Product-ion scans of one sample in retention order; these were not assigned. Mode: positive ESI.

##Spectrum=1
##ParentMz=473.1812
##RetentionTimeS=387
"mz","I(rel)"
"471.3970","65"
"430.2852","62"
"421.7899","75"
"315.1778","58"
"311.2996","69"
"305.2021","67"
"302.1396","77"
"181.7843","56"
"172.1139","71"
"153.0210","54"
"144.0763","100"
"131.0019","71"
"124.9881","98"
"114.0975","85"

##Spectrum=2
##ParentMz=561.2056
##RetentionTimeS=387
"mz","I(rel)"
"559.3218","79"
"539.6671","100"
"522.1998","77"
"518.3773","75"
"510.3428","80"
"460.5359","93"
"422.0307","77"
"393.9506","71"
"263.8101","75"
"220.9348","73"
"177.0231","70"
"172.0772","96"
"142.9341","91"
"135.0024","75"

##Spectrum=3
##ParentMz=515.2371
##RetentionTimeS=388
"mz","I(rel)"
"513.2875","18"
"508.2901","16"
"506.9135","18"
"419.2265","17"
"399.2816","21"
"270.2070","20"
"253.0033","17"
"204.9182","17"
"177.1105","22"
"143.0168","100"
"134.9978","20"
"133.0300","16"
"119.0633","27"
"115.0214","21"

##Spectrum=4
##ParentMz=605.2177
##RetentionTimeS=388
"mz","I(rel)"
"540.4719","32"
"538.3998","65"
"537.3961","100"
"536.3479","41"
"518.9393","38"
"486.1899","38"
"357.1433","40"
"331.1876","32"
"316.9112","34"
"293.1775","45"
"273.0410","42"
"227.1189","33"
"182.0230","46"
"97.1050","48"

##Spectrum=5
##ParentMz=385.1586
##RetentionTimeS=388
"mz","I(rel)"
"382.9206","44"
"376.0041","9"
"325.3333","100"
"293.1877","67"
"254.8523","33"
"239.0965","65"
"217.1996","15"
"217.1058","76"
"199.1501","50"
"179.0014","89"
"145.9288","19"
"145.0669","59"
"102.0921","54"

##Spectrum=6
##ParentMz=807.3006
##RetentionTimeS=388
"mz","I(rel)"
"540.3816","10"
"539.3837","15"
"538.3945","31"
"537.3922","100"
"466.9821","10"
"451.0140","11"
"368.2450","11"
"367.1725","9"
"294.1718","9"
"293.1775","20"
"250.8583","10"
"161.0188","11"
"128.9529","10"
"123.9444","11"

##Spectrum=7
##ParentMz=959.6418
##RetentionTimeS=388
"mz","I(rel)"
"862.8478","44"
"728.9941","36"
"642.8428","36"
"607.7594","50"
"537.3911","100"
"490.8661","41"
"481.8682","38"
"481.1650","46"
"446.3598","39"
"442.2946","35"
"439.1317","53"
"422.7752","49"
"412.1941","37"
"371.1686","41"

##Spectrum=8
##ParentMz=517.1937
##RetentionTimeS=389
"mz","I(rel)"
"424.9958","20"
"367.7790","20"
"288.0980","20"
"251.1861","19"
"247.1742","24"
"237.1339","22"
"213.9238","21"
"188.0192","19"
"171.0623","25"
"163.0378","29"
"161.0338","21"
"143.0133","100"
"133.0327","21"
"115.0194","48"

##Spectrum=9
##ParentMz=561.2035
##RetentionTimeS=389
"mz","I(rel)"
"551.2080","100"
"537.1223","90"
"501.3229","80"
"448.9872","60"
"400.1608","65"
"371.1656","70"
"343.2220","68"
"339.7538","75"
"333.1934","62"
"328.8878","73"
"306.8833","83"
"223.0906","78"
"217.1262","80"
"217.0939","63"

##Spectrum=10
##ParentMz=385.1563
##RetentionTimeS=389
"mz","I(rel)"
"324.3342","100"
"201.1068","92"
"182.8994","43"
"105.0696","53"

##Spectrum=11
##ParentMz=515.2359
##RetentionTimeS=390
"mz","I(rel)"
"509.8301","16"
"389.2466","22"
"382.8153","18"
"372.1584","19"
"313.0398","17"
"241.0083","21"
"161.0288","18"
"144.0212","39"
"143.0162","100"
"133.0301","17"
"117.0242","15"
"116.0145","18"
"115.0289","17"
"115.0164","29"

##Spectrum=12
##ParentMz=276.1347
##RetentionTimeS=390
"mz","I(rel)"
"261.1402","46"
"212.0214","41"
"196.0028","45"
"177.0919","34"
"149.0224","100"
"147.1285","63"
"134.0213","38"
"126.9290","51"
"122.9757","14"

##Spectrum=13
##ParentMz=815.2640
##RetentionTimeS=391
"mz","I(rel)"
"801.3138","20"
"615.0574","26"
"539.3856","44"
"538.3904","47"
"537.3920","100"
"488.5404","22"
"455.3057","22"
"439.1732","20"
"385.1553","21"
"301.1402","20"
"301.0815","23"
"272.3343","24"
"267.0525","21"
"102.8880","20"

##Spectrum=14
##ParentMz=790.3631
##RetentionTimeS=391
"mz","I(rel)"
"611.4594","11"
"539.4016","15"
"538.4423","13"
"538.3950","29"
"537.3922","100"
"489.2973","10"
"456.7338","11"
"435.0372","12"
"372.1691","11"
"371.1804","10"
"369.4450","13"
"349.1878","13"
"306.0819","11"
"276.0782","10"

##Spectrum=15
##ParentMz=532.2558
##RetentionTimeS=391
"mz","I(rel)"
"497.3116","73"
"473.3343","80"
"473.2780","71"
"455.3100","73"
"330.8760","66"
"288.9398","64"
"277.2269","66"
"250.1715","64"
"181.0844","68"
"178.9987","64"
"177.0601","68"
"161.0313","71"
"147.1164","91"
"104.9962","100"

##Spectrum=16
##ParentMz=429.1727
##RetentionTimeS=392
"mz","I(rel)"
"392.9397","62"
"384.9053","61"
"380.7852","62"
"363.1182","60"
"359.7280","47"
"348.7342","50"
"339.2074","49"
"336.0769","76"
"325.3314","56"
"312.8250","61"
"311.2906","100"
"248.7663","55"
"195.7966","60"
"143.0840","46"

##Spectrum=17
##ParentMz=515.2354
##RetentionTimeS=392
"mz","I(rel)"
"471.2840","19"
"389.2478","21"
"356.2373","19"
"345.2160","18"
"334.0586","19"
"332.2132","16"
"263.9846","16"
"230.1372","17"
"226.9449","22"
"161.0297","35"
"143.0164","100"
"133.0370","20"
"115.0194","34"
"105.0007","19"

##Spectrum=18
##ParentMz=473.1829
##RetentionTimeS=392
"mz","I(rel)"
"428.4164","52"
"423.6921","100"
"413.2775","61"
"399.0110","41"
"321.2804","43"
"314.2029","42"
"303.1363","49"
"252.8481","65"
"224.9166","58"
"220.9821","55"
"220.9554","48"
"207.9348","46"
"173.0785","70"
"171.2036","64"

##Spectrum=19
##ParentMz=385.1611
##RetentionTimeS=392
"mz","I(rel)"
"367.2181","79"
"359.2714","96"
"325.1304","52"
"317.2052","85"
"278.0560","65"
"252.0512","100"
"249.1808","71"
"223.0431","77"
"186.0920","48"
"175.0083","73"
"164.8088","98"
"135.9150","73"
"134.0789","94"
"121.1025","77"

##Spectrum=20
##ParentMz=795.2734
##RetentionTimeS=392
"mz","I(rel)"
"685.1682","43"
"539.3986","100"
"538.3867","73"
"537.4037","51"
"537.3757","45"
"534.4365","59"
"533.2408","55"
"519.5967","59"
"488.2369","45"
"387.1812","48"
"374.2385","64"
"372.1622","60"
"253.8840","46"
"144.9302","46"

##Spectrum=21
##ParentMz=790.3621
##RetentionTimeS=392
"mz","I(rel)"
"538.4062","22"
"538.3921","29"
"537.4487","21"
"537.3940","100"
"402.3735","15"
"372.9997","20"
"318.9942","20"
"190.9066","16"
"177.1131","16"
"166.0939","24"
"158.9770","17"
"158.9118","16"
"156.9459","15"
"155.9625","17"

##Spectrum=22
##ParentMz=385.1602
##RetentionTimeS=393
"mz","I(rel)"
"341.2523","15"
"341.2045","57"
"329.9102","35"
"327.2297","37"
"311.8192","40"
"283.2474","62"
"208.8600","42"
"149.1366","90"
"140.9187","55"
"140.8786","22"
"139.1336","100"
"133.0784","70"

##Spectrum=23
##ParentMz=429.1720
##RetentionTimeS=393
"mz","I(rel)"
"427.2968","79"
"427.2269","57"
"371.1609","59"
"370.1953","53"
"365.0475","68"
"331.2196","64"
"317.0883","64"
"315.6581","75"
"311.2829","64"
"257.0780","72"
"249.8002","68"
"212.8540","53"
"153.1272","100"
"130.9722","53"

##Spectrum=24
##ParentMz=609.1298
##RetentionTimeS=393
"mz","I(rel)"
"607.2982","93"
"606.6608","89"
"604.9707","98"
"594.1957","85"
"497.0721","89"
"436.1837","100"
"397.9425","89"
"372.1547","83"
"309.2029","85"
"301.8522","89"
"279.1124","85"
"191.0167","96"
"178.9721","80"
"158.9595","98"

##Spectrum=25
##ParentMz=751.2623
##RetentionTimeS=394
"mz","I(rel)"
"751.2609","45"
"713.4937","40"
"711.3632","100"
"710.3986","71"
"710.3647","53"
"702.6000","42"
"693.3386","91"
"641.2592","53"
"636.2722","44"
"612.1389","47"
"468.9237","48"
"414.8612","39"
"359.4187","43"
"333.1281","41"

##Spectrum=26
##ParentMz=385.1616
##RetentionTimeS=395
"mz","I(rel)"
"362.0122","28"
"359.2191","72"
"353.1305","63"
"279.2192","67"
"221.1451","100"
"210.0643","12"
"205.1606","53"
"194.1684","40"
"128.0618","84"
"111.1155","98"

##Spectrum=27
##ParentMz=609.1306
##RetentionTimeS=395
"mz","I(rel)"
"553.2294","78"
"540.4216","74"
"539.4180","76"
"442.8017","80"
"344.8505","78"
"342.9608","78"
"327.1761","82"
"315.0789","100"
"309.2055","94"
"293.9416","72"
"269.8508","78"
"262.9189","98"
"210.0095","94"
"127.0346","76"

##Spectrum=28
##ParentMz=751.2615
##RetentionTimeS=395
"mz","I(rel)"
"713.3818","63"
"712.3475","59"
"711.3740","100"
"710.3804","50"
"709.3804","76"
"602.0916","45"
"577.2944","42"
"523.2150","44"
"430.1573","52"
"369.2122","59"
"366.7955","47"
"278.8904","47"
"243.9622","58"
"226.9662","60"

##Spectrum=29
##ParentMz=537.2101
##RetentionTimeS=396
"mz","I(rel)"
"489.2673","71"
"461.6989","83"
"453.8764","79"
"450.8582","69"
"443.5014","75"
"399.1906","88"
"372.8466","85"
"369.2081","75"
"366.9328","83"
"233.8633","73"
"164.0868","98"
"155.9628","100"
"149.0663","69"
"131.0840","92"

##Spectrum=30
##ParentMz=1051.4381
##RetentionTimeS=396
"mz","I(rel)"
"539.3909","10"
"538.3963","28"
"537.3949","100"

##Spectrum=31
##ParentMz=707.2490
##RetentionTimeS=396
"mz","I(rel)"
"670.3353","69"
"551.3165","60"
"538.3859","74"
"537.3833","74"
"472.0283","73"
"396.1822","61"
"373.9081","73"
"347.8694","61"
"341.1461","64"
"304.9518","63"
"233.9150","58"
"195.0263","68"
"151.0362","100"
"117.0933","84"

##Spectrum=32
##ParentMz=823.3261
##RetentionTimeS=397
"mz","I(rel)"
"614.0518","13"
"607.3726","13"
"539.3925","16"
"538.4041","16"
"537.3903","100"
"391.4742","16"
"362.9217","12"
"309.1473","16"
"304.1981","14"
"220.9380","12"
"218.8747","12"
"217.0943","14"
"207.0894","13"
"158.9647","13"

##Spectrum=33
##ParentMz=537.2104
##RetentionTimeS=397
"mz","I(rel)"
"529.8729","64"
"484.1732","75"
"453.3289","63"
"370.2029","93"
"369.2109","100"
"363.9873","78"
"355.2200","71"
"327.8744","80"
"320.1292","59"
"255.1446","66"
"227.0529","83"
"223.1293","69"
"205.0947","69"
"128.9553","90"

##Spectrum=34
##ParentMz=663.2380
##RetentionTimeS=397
"mz","I(rel)"
"660.6459","85"
"658.4920","63"
"629.7345","57"
"628.3418","67"
"603.0434","63"
"595.3750","57"
"376.2362","65"
"366.3796","55"
"312.6948","100"
"250.8929","97"
"226.9629","90"
"178.0148","78"
"130.9949","55"
"121.0105","58"

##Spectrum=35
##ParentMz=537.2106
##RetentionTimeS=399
"mz","I(rel)"
"519.7782","69"
"507.2802","95"
"505.8423","69"
"446.2877","66"
"369.1985","67"
"367.7252","66"
"366.4211","70"
"297.7853","72"
"295.6803","70"
"233.0203","100"
"216.9764","78"
"199.9736","70"
"191.1430","77"
"151.1508","73"

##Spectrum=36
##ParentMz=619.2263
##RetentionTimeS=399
"mz","I(rel)"
"617.3837","83"
"615.8318","70"
"579.3415","81"
"561.3845","70"
"537.3914","92"
"486.2814","66"
"439.2299","77"
"438.2473","84"
"437.5143","70"
"436.1998","86"
"409.1415","100"
"242.9709","69"
"242.9461","66"
"206.8455","66"

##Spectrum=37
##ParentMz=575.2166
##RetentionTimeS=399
"mz","I(rel)"
"560.6208","90"
"537.6477","84"
"531.3944","90"
"478.4483","86"
"430.7302","84"
"420.1759","92"
"393.2080","86"
"373.1531","90"
"366.7679","92"
"333.9200","76"
"298.1632","88"
"241.9544","84"
"187.0678","100"
"129.9876","86"

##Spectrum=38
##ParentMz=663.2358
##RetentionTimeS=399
"mz","I(rel)"
"661.4513","96"
"661.3820","70"
"661.3257","85"
"661.2899","77"
"615.4418","70"
"572.0020","77"
"537.3939","79"
"469.3412","85"
"407.1460","85"
"391.3274","83"
"311.2953","68"
"226.9507","100"
"133.9797","96"
"121.0126","81"

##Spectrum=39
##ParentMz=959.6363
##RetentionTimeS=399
"mz","I(rel)"
"564.1276","43"
"553.4199","40"
"553.3871","37"
"538.3880","58"
"537.3932","100"
"467.7989","37"
"434.2566","38"
"420.1187","45"
"397.9578","45"
"379.9077","36"
"369.9153","50"
"319.8761","41"
"267.3158","36"
"235.1183","47"

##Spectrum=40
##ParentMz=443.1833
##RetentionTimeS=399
"mz","I(rel)"
"426.1574","70"
"401.3079","62"
"400.8734","66"
"389.1021","72"
"331.1617","100"
"271.8055","81"
"270.8318","70"
"252.9934","77"
"204.0669","64"
"184.8856","74"
"178.0438","34"
"163.1190","85"

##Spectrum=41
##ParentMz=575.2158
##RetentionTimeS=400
"mz","I(rel)"
"543.8127","67"
"542.7736","72"
"478.8018","81"
"453.1381","64"
"421.4786","66"
"417.2318","67"
"393.2158","100"
"371.1492","82"
"348.0729","70"
"305.2085","79"
"270.1381","63"
"161.9038","66"
"149.0175","72"
"125.9286","61"

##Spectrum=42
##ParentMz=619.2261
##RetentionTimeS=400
"mz","I(rel)"
"617.1122","79"
"577.3469","58"
"537.3875","90"
"470.9686","56"
"411.1601","62"
"409.1453","100"
"333.9058","58"
"283.0664","63"
"240.9577","64"
"190.9228","64"
"185.0292","59"
"164.9442","59"
"136.9634","67"
"135.0046","60"

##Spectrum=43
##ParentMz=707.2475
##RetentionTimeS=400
"mz","I(rel)"
"696.6615","62"
"676.8425","100"
"537.3868","85"
"468.8718","77"
"460.7919","61"
"347.9355","56"
"290.1454","77"
"236.8888","67"
"226.9478","65"
"218.1509","80"
"209.0786","67"
"161.1045","86"
"157.1030","62"
"135.0046","64"

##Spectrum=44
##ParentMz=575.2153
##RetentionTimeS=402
"mz","I(rel)"
"570.9702","96"
"546.6617","94"
"414.1642","79"
"394.2072","87"
"255.1192","94"
"250.1023","91"
"242.9619","87"
"242.8471","87"
"240.9589","100"
"240.9187","85"
"218.9159","87"
"184.8885","94"
"163.1090","81"
"132.0723","81"

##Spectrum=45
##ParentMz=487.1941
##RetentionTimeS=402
"mz","I(rel)"
"485.5580","71"
"484.7339","80"
"479.2633","93"
"464.7782","95"
"442.3489","56"
"441.1525","56"
"429.2202","84"
"427.5107","56"
"398.7170","56"
"385.3428","71"
"378.6987","56"
"303.0982","82"
"259.1692","100"
"206.9659","60"

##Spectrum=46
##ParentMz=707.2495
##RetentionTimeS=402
"mz","I(rel)"
"707.2394","100"
"555.4779","87"
"537.3978","67"
"447.7652","83"
"423.3522","73"
"406.7410","73"
"395.8488","96"
"341.2155","67"
"337.3771","81"
"329.1550","69"
"290.8816","87"
"251.1168","67"
"244.1360","87"
"241.9980","75"

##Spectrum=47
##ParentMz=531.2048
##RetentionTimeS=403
"mz","I(rel)"
"528.3966","70"
"429.2902","75"
"349.1772","79"
"344.2589","79"
"343.2552","72"
"338.0098","75"
"295.1093","67"
"230.0949","100"
"185.1105","72"
"184.8951","79"
"178.0918","65"
"168.1935","63"
"161.0212","60"
"107.9638","75"

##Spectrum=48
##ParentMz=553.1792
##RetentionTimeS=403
"mz","I(rel)"
"551.1754","69"
"550.6148","100"
"530.3952","56"
"452.2870","75"
"440.2317","65"
"385.9994","62"
"385.1735","53"
"313.1786","57"
"242.0971","69"
"194.1320","54"
"177.1290","69"
"175.0768","62"
"173.1440","75"
"118.9699","66"

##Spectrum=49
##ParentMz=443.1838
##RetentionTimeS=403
"mz","I(rel)"
"344.1666","76"
"337.2126","86"
"336.1134","74"
"311.8190","53"
"300.0015","48"
"298.2357","62"
"295.2085","53"
"252.9905","48"
"247.8788","62"
"245.1009","74"
"244.9140","98"
"242.9836","57"
"160.9858","100"
"158.0974","60"

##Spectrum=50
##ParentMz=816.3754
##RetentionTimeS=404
"mz","I(rel)"
"601.1729","13"
"600.1485","12"
"539.3550","12"
"538.4007","44"
"537.3965","100"
"535.1637","13"
"496.6726","13"
"448.8102","15"
"443.0230","14"
"371.1646","16"
"363.2206","13"
"302.2395","12"
"291.0649","14"
"259.9130","14"

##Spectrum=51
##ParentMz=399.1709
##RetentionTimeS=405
"mz","I(rel)"
"397.4145","85"
"379.9081","59"
"328.1484","83"
"311.1798","100"
"259.0955","93"
"239.8541","24"
"159.0950","83"
"158.9620","24"
"157.0656","98"

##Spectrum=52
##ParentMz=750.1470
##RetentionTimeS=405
"mz","I(rel)"
"711.3796","47"
"710.3854","56"
"709.3877","100"
"706.1653","29"
"693.3651","39"
"571.3649","27"
"537.4012","53"
"531.8998","34"
"409.2857","28"
"389.2449","29"
"386.1833","27"
"312.2198","28"
"276.0386","36"
"184.8939","30"

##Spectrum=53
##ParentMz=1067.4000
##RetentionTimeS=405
"mz","I(rel)"
"767.1941","43"
"756.9803","39"
"640.1255","45"
"594.8555","42"
"553.3641","100"
"551.3344","38"
"537.4000","97"
"506.7834","51"
"470.1657","83"
"458.8928","43"
"389.2439","35"
"313.1795","41"
"184.8966","55"
"133.9799","34"

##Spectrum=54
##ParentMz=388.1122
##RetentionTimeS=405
"mz","I(rel)"
"334.7028","47"
"329.2272","60"
"323.1739","65"
"296.3362","58"
"277.1200","46"
"276.1197","100"
"194.1107","46"
"181.9504","68"
"148.1109","46"
"134.0927","45"
"129.9923","56"
"121.1090","47"
"120.0774","57"
"97.8596","53"

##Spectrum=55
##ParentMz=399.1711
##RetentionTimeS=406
"mz","I(rel)"
"396.3479","47"
"368.7988","63"
"359.1922","85"
"349.1208","56"
"319.2858","20"
"311.2997","31"
"284.2631","86"
"264.9685","8"
"223.1144","75"
"217.0997","85"
"196.9964","56"
"175.0136","100"
"163.1445","61"
"131.0792","88"

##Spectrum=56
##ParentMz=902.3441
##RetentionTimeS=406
"mz","I(rel)"
"831.9740","12"
"538.4012","10"
"537.3907","49"
"492.6842","10"
"390.2486","16"
"389.2496","21"
"388.2437","100"
"385.1756","31"
"322.3408","10"
"276.1200","14"
"226.9549","10"
"194.1188","10"
"194.0655","11"
"177.1661","10"

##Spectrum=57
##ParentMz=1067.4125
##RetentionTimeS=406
"mz","I(rel)"
"596.3223","37"
"554.4684","42"
"554.3670","56"
"553.3698","100"
"552.4124","45"
"499.1284","38"
"388.2589","38"
"346.7857","38"
"341.2007","46"
"313.1771","52"
"266.9647","41"
"243.9462","37"
"204.0671","41"
"170.8783","35"

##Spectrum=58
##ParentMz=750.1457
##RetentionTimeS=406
"mz","I(rel)"
"711.3745","100"
"710.3700","64"
"709.3671","94"
"693.3375","57"
"576.1512","38"
"471.1458","38"
"447.1547","39"
"433.3492","37"
"385.1721","52"
"315.0477","61"
"274.1437","43"
"265.2115","41"
"236.1664","43"
"107.9617","38"

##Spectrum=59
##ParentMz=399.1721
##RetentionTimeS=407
"mz","I(rel)"
"395.2983","87"
"384.2182","74"
"381.0569","63"
"344.0371","56"
"328.1193","63"
"311.2989","76"
"301.9937","70"
"283.2639","80"
"254.8897","72"
"224.2066","57"
"127.0298","57"
"107.9678","57"
"105.0696","100"
"101.9453","67"

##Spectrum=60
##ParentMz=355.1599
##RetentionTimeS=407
"mz","I(rel)"
"327.3266","19"
"318.1131","83"
"308.7373","40"
"249.9793","74"
"239.8878","68"
"113.0791","70"
"109.0999","100"
"95.0856","94"

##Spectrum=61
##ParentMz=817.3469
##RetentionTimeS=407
"mz","I(rel)"
"813.9943","5"
"696.0520","5"
"602.7057","5"
"540.3900","7"
"539.4677","7"
"539.3970","11"
"538.3933","32"
"537.3930","100"
"525.2098","9"
"480.7891","6"
"406.9414","6"
"401.1400","5"
"376.0500","6"
"133.9798","5"

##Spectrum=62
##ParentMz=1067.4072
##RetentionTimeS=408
"mz","I(rel)"
"636.8461","34"
"556.3815","54"
"556.2939","36"
"554.3645","100"
"553.3513","93"
"535.8127","33"
"521.1537","39"
"440.8888","38"
"427.6997","39"
"385.1711","41"
"339.7279","44"
"299.9393","39"
"265.9607","38"
"226.9987","36"

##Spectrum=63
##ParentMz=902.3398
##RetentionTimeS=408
"mz","I(rel)"
"538.4132","69"
"538.3820","50"
"537.3869","59"
"536.6423","38"
"486.1543","40"
"427.1936","35"
"399.1619","36"
"390.2417","37"
"389.3143","37"
"389.2449","38"
"388.2494","100"
"386.1924","41"
"385.1748","94"
"328.9201","36"

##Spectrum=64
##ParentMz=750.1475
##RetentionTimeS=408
"mz","I(rel)"
"712.3909","39"
"712.3548","31"
"711.3828","62"
"710.3728","69"
"709.3817","100"
"693.3464","43"
"557.0970","29"
"403.1042","29"
"385.1738","39"
"349.9616","32"
"247.1302","30"
"240.1129","27"
"200.9543","26"
"158.9647","33"

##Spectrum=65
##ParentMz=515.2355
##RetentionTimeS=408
"mz","I(rel)"
"413.1398","17"
"289.9927","19"
"226.9508","24"
"175.0399","18"
"162.9437","16"
"161.0276","40"
"158.9594","16"
"143.0174","100"
"135.0277","16"
"134.9999","19"
"133.0288","20"
"125.1348","23"
"115.0195","23"
"105.0023","19"

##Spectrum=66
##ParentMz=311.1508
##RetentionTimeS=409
"mz","I(rel)"
"309.1396","45"
"253.1012","80"
"234.2296","12"
"228.2359","80"
"211.1181","80"
"149.0004","80"
"128.9505","100"

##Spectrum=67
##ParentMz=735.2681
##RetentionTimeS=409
"mz","I(rel)"
"733.4064","65"
"678.8890","69"
"584.2960","67"
"533.2544","73"
"443.6681","75"
"417.1381","67"
"392.9557","71"
"383.2162","69"
"320.8701","64"
"195.8467","67"
"163.0707","67"
"158.9619","67"
"156.9505","100"
"128.9550","67"

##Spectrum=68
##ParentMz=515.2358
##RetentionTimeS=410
"mz","I(rel)"
"482.8167","24"
"433.0926","28"
"397.8909","21"
"383.1894","23"
"371.1418","23"
"209.0356","26"
"185.8912","28"
"144.0165","58"
"143.0168","93"
"133.0322","29"
"119.0156","23"
"115.0204","100"
"104.9999","27"
"102.0660","37"

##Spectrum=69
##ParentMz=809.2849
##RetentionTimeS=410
"mz","I(rel)"
"804.9069","59"
"678.2054","66"
"655.8564","76"
"540.3608","55"
"538.4139","91"
"537.3853","100"
"447.2685","57"
"369.1927","64"
"359.9283","55"
"259.9131","59"
"184.8858","91"
"177.0099","55"
"158.9630","100"
"129.9901","57"

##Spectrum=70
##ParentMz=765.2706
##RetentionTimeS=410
"mz","I(rel)"
"645.4896","65"
"640.9518","60"
"539.3897","71"
"537.3961","85"
"379.9315","66"
"346.7821","78"
"342.8609","58"
"294.9385","72"
"290.7900","62"
"284.8239","100"
"249.1528","71"
"226.9510","60"
"135.0036","57"
"123.0376","54"

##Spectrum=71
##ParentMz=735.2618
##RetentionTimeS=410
"mz","I(rel)"
"732.1034","64"
"533.6640","64"
"432.9808","55"
"403.1925","71"
"303.1538","73"
"288.9264","75"
"278.7502","59"
"243.9526","61"
"239.1088","100"
"234.0852","61"
"222.1019","64"
"143.0841","86"
"123.9399","70"
"109.9687","96"

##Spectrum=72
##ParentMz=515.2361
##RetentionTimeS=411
"mz","I(rel)"
"482.8127","29"
"315.1601","26"
"314.1610","26"
"293.1849","28"
"242.1439","38"
"239.1798","27"
"184.8833","38"
"153.0682","30"
"143.0186","100"
"133.0318","60"
"128.9552","35"
"115.0253","85"
"111.1239","37"
"104.9984","26"

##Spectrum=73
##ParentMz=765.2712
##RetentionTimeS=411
"mz","I(rel)"
"754.4425","49"
"695.5861","48"
"637.3648","58"
"605.0301","50"
"595.2786","50"
"537.3937","100"
"441.2492","55"
"389.2484","55"
"253.1080","55"
"252.1274","53"
"250.1786","58"
"220.9261","50"
"128.9552","50"
"115.0754","53"

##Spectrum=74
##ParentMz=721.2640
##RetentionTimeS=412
"mz","I(rel)"
"686.3887","70"
"547.0906","83"
"511.0583","61"
"442.2113","59"
"385.1558","64"
"373.1578","66"
"371.1728","64"
"355.2805","66"
"331.1516","73"
"262.1578","67"
"226.9512","58"
"221.1422","100"
"207.1008","77"
"184.8914","58"

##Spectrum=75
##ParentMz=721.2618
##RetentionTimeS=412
"mz","I(rel)"
"562.4896","75"
"525.2991","66"
"481.8771","66"
"441.8429","69"
"427.1901","59"
"385.1830","59"
"361.3345","61"
"355.2954","100"
"353.1378","61"
"295.8280","83"
"192.9776","66"
"191.9339","72"
"175.9524","66"
"158.9634","80"

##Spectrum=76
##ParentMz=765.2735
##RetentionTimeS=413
"mz","I(rel)"
"763.5167","69"
"660.7949","68"
"538.4382","66"
"538.3951","97"
"537.4021","100"
"360.8768","81"
"356.2865","73"
"347.7874","61"
"314.1432","78"
"249.1497","80"
"226.9571","73"
"176.9941","83"
"158.9621","80"
"106.9509","68"

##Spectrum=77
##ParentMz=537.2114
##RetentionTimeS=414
"mz","I(rel)"
"534.8229","49"
"505.8293","41"
"390.9183","40"
"385.1763","45"
"371.1613","47"
"369.2080","100"
"316.1143","52"
"293.9104","54"
"285.1832","45"
"258.0329","39"
"202.0647","52"
"177.0760","47"
"153.0852","41"
"128.9483","39"

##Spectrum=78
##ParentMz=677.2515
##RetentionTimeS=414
"mz","I(rel)"
"631.7786","59"
"598.7645","62"
"580.8183","68"
"577.3317","56"
"554.3572","60"
"544.2212","66"
"537.3818","100"
"481.2591","51"
"385.1942","62"
"341.1418","51"
"325.2811","72"
"220.9968","63"
"159.9697","69"
"135.1180","88"

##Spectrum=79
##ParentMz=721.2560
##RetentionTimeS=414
"mz","I(rel)"
"717.9552","72"
"541.8188","74"
"536.6887","66"
"528.7280","79"
"446.7128","66"
"424.3149","83"
"385.1698","100"
"374.2499","91"
"371.1722","72"
"328.2023","72"
"236.9255","76"
"226.9478","78"
"186.1218","98"
"158.9634","66"

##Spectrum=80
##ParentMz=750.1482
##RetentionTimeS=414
"mz","I(rel)"
"746.9271","25"
"713.4028","23"
"712.3767","23"
"711.3771","99"
"710.3831","61"
"709.3777","100"
"695.3345","30"
"693.3593","29"
"538.4329","24"
"526.8396","32"
"269.8699","26"
"251.1135","22"
"217.9040","22"
"156.9408","24"

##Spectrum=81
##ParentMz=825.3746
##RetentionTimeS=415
"mz","I(rel)"
"614.8153","18"
"540.3882","21"
"539.4008","25"
"538.3948","39"
"537.3958","100"
"534.6158","15"
"527.8405","15"
"376.4169","14"
"371.1722","14"
"368.0079","17"
"359.1582","14"
"312.2677","19"
"311.2554","38"
"265.9510","15"

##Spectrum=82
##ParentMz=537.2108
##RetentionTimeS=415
"mz","I(rel)"
"525.6393","56"
"493.2590","57"
"427.0337","57"
"407.7252","55"
"399.4885","59"
"369.2068","87"
"309.8963","71"
"252.8989","60"
"197.9750","57"
"190.1019","72"
"158.9721","59"
"147.0682","67"
"128.9461","100"
"107.9638","56"

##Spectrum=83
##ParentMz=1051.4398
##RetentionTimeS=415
"mz","I(rel)"
"539.3942","14"
"538.3972","32"
"537.3945","100"

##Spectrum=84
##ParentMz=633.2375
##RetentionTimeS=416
"mz","I(rel)"
"631.4459","71"
"623.2985","78"
"586.4303","100"
"561.8665","87"
"558.0093","68"
"527.5438","71"
"468.8376","86"
"419.2306","71"
"397.8314","73"
"387.1697","70"
"343.2370","79"
"335.1000","81"
"203.0279","68"
"128.9499","71"

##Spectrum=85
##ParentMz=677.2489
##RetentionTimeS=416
"mz","I(rel)"
"675.4716","57"
"675.3733","57"
"645.8994","56"
"626.1091","74"
"538.3890","69"
"537.4686","51"
"537.4074","100"
"518.8260","51"
"495.2989","51"
"481.2699","50"
"443.2202","56"
"346.7822","57"
"308.8741","54"
"158.9696","51"

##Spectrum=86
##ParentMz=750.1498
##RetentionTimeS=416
"mz","I(rel)"
"712.3782","34"
"711.3871","60"
"710.3803","100"
"709.3808","93"
"695.3481","48"
"694.3339","51"
"693.3369","35"
"471.1566","27"
"357.6513","33"
"321.2557","25"
"269.0959","22"
"263.9362","24"
"228.0948","23"
"178.9429","23"

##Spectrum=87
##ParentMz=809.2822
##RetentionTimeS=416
"mz","I(rel)"
"807.5622","100"
"659.1278","78"
"458.8930","75"
"427.3299","58"
"394.7885","57"
"391.2296","69"
"369.8355","73"
"369.2004","61"
"366.8527","76"
"293.1452","61"
"226.9570","64"
"165.9324","70"
"126.8775","81"
"123.1149","57"

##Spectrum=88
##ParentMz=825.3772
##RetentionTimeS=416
"mz","I(rel)"
"823.5402","38"
"823.1003","30"
"822.5123","31"
"539.3574","27"
"538.3824","58"
"537.3922","100"
"453.4351","29"
"385.1711","52"
"311.2515","45"
"286.9069","27"
"246.1866","29"
"243.8594","34"
"158.9678","43"
"112.9206","29"

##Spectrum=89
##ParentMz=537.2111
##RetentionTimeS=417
"mz","I(rel)"
"534.3307","81"
"527.8041","100"
"512.6788","80"
"509.2506","71"
"496.3844","83"
"465.2545","80"
"462.4811","76"
"445.7544","71"
"246.1334","70"
"226.9539","98"
"203.2377","78"
"163.0759","71"
"129.9855","83"
"121.1003","93"

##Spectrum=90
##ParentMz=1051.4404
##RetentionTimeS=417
"mz","I(rel)"
"540.3921","3"
"539.3925","11"
"538.3962","35"
"537.3928","100"

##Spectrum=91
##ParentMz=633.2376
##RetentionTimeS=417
"mz","I(rel)"
"626.5670","100"
"533.0388","64"
"532.8366","64"
"438.2478","63"
"437.2318","73"
"401.2047","76"
"392.8688","80"
"379.1598","61"
"372.1853","61"
"301.1367","88"
"261.0244","61"
"232.0948","69"
"134.0905","59"
"106.1455","69"

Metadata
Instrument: maXis
Preparation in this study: Compounds diluted from 10 mM DMSO stock into methanol to 10 µM; Kinetex C18 column, 7 min water-acetonitrile gradient with 0.1% formic acid, Bruker maXis qTOF, positive ESI, data-dependent MS/MS.
Run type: standard
Method: Bruker maXis qTOF, C18, positive ESI, data-dependent MS/MS
Extract: methanol
Material: N-methyl-metacryloyl-lupinine
Data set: Pretwick Phytochemical Library (NIH)
